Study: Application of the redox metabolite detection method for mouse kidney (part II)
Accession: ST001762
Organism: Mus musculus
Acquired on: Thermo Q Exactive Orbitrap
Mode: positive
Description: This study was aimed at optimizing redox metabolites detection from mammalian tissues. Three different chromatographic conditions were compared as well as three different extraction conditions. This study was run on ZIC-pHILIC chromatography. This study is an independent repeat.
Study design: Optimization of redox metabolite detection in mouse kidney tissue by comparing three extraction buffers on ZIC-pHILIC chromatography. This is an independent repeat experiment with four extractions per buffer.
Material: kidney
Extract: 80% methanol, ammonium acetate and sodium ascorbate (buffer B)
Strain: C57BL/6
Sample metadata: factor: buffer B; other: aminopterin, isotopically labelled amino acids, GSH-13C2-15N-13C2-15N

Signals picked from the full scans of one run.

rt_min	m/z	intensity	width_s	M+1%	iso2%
0.09	74.096	1.0e8	19	5	-
0.46	74.096	5.7e7	6	-	-
0.51	74.097	5.1e7	9	-	-
0.59	74.096	4.7e7	10	-	-
0.79	74.096	4.1e7	4	-	-
0.84	74.096	3.7e7	13	-	-
1.09	74.096	3.3e7	10	-	-
1.16	74.096	2.9e7	8	-	-
1.24	74.096	2.9e7	8	-	-
1.26	124.087	1.2e6	6	-	-
1.29	74.096	2.5e7	6	-	-
1.54	74.096	2.5e7	7	-	-
1.64	74.096	2.3e7	4	-	-
1.69	74.096	2.2e7	12	-	-
1.71	912.574	1.8e6	6	56	-
1.74	812.543	7.4e6	9	52	13
1.74	385.273	5.0e6	7	25	-
1.74	884.543	4.5e6	6	59	-
1.74	577.519	4.2e6	6	40	7
1.74	836.544	3.6e6	7	55	-
1.74	808.513	2.0e6	7	43	-
1.74	627.534	1.7e6	7	45	16
1.74	89.616	1.5e6	4	-	-
1.74	887.562	1.4e6	7	-	-
1.74	337.273	1.3e6	6	27	-
1.74	810.527	1.2e6	7	40	-
1.76	784.513	2.9e6	9	45	16
1.76	904.590	1.8e6	7	49	26
1.76	772.525	1.3e6	9	60	-
1.79	764.522	3.1e6	15	63	-
1.79	790.537	2.5e6	10	65	-
1.79	89.728	2.2e6	6	-	-
1.79	531.407	2.0e6	10	35	-
1.79	724.527	1.6e6	15	46	-
1.81	834.599	2.1e7	17	-	-
1.81	768.552	4.3e6	19	47	17
1.81	766.536	4.0e6	15	50	-
1.81	740.522	3.8e6	16	57	29
1.81	854.567	3.0e6	15	49	-
1.81	748.526	2.2e6	16	69	-
1.81	774.541	2.0e6	10	43	-
1.81	828.550	1.3e6	15	55	-
1.83	806.568	2.1e8	16	52	25
1.83	818.605	1.9e7	17	55	23
1.83	830.569	1.3e7	13	50	-
1.83	832.584	1.2e7	15	49	-
1.83	816.590	1.0e7	16	53	-
1.83	89.618	6.9e6	16	-	-
1.83	89.617	6.6e6	17	-	-
1.83	89.730	3.5e6	16	9	-
1.83	89.728	3.1e6	17	10	-
1.83	814.571	2.9e6	13	61	-
1.83	88.176	2.7e6	16	-	-
1.83	88.175	2.4e6	16	-	-
1.83	86.950	2.1e6	17	12	-
1.86	790.574	1.1e7	16	52	-
1.86	780.553	9.5e6	16	49	-
1.86	804.553	5.7e6	15	52	-
1.86	778.574	4.9e6	16	47	11
1.86	744.589	3.4e6	19	48	-
1.86	838.558	3.2e6	19	57	-
1.86	86.951	2.6e6	7	10	-
1.86	778.537	1.3e6	16	51	-
1.88	792.589	1.8e8	17	50	16
1.88	782.569	8.9e7	17	49	-
1.88	758.569	7.9e7	20	45	-
1.88	760.584	4.1e7	22	42	11
1.88	810.599	2.4e7	19	51	18
1.88	786.600	2.0e7	20	45	20
1.88	764.558	1.4e7	16	47	-
1.88	835.603	1.0e7	19	79	-
1.88	732.553	8.0e6	20	43	-
1.88	768.589	7.2e6	19	45	18
1.88	766.571	6.3e6	17	37	-
1.88	756.553	5.9e6	17	41	-
1.88	88.065	5.8e6	17	-	-
1.88	88.063	5.1e6	13	-	-
1.88	746.605	3.0e6	20	50	11
1.88	824.578	2.9e6	16	51	17
1.88	870.548	2.6e6	17	39	-
1.88	84.285	2.4e6	19	-	-
1.88	84.283	2.1e6	17	-	-
1.88	822.563	1.5e6	15	58	-
1.88	87.063	1.2e6	16	-	-
1.88	87.061	1.2e6	16	-	-
1.91	734.569	2.8e7	23	45	11
1.91	856.570	2.5e6	17	39	22
1.91	706.538	2.1e6	20	44	-
1.91	720.589	1.2e6	31	-	-
1.93	393.285	1.2e7	13	21	3
1.93	421.317	2.8e6	13	-	-
1.93	376.259	2.3e6	13	20	-
1.96	304.175	1.3e6	10	-	-
1.98	701.559	2.3e7	17	45	-
1.98	449.347	4.8e6	16	-	-
1.98	583.324	1.6e6	15	-	-
2.00	703.574	4.7e7	29	45	11
2.00	580.361	2.6e6	15	37	16
2.00	78.174	1.5e6	32	-	-
2.00	608.392	1.3e6	17	41	-
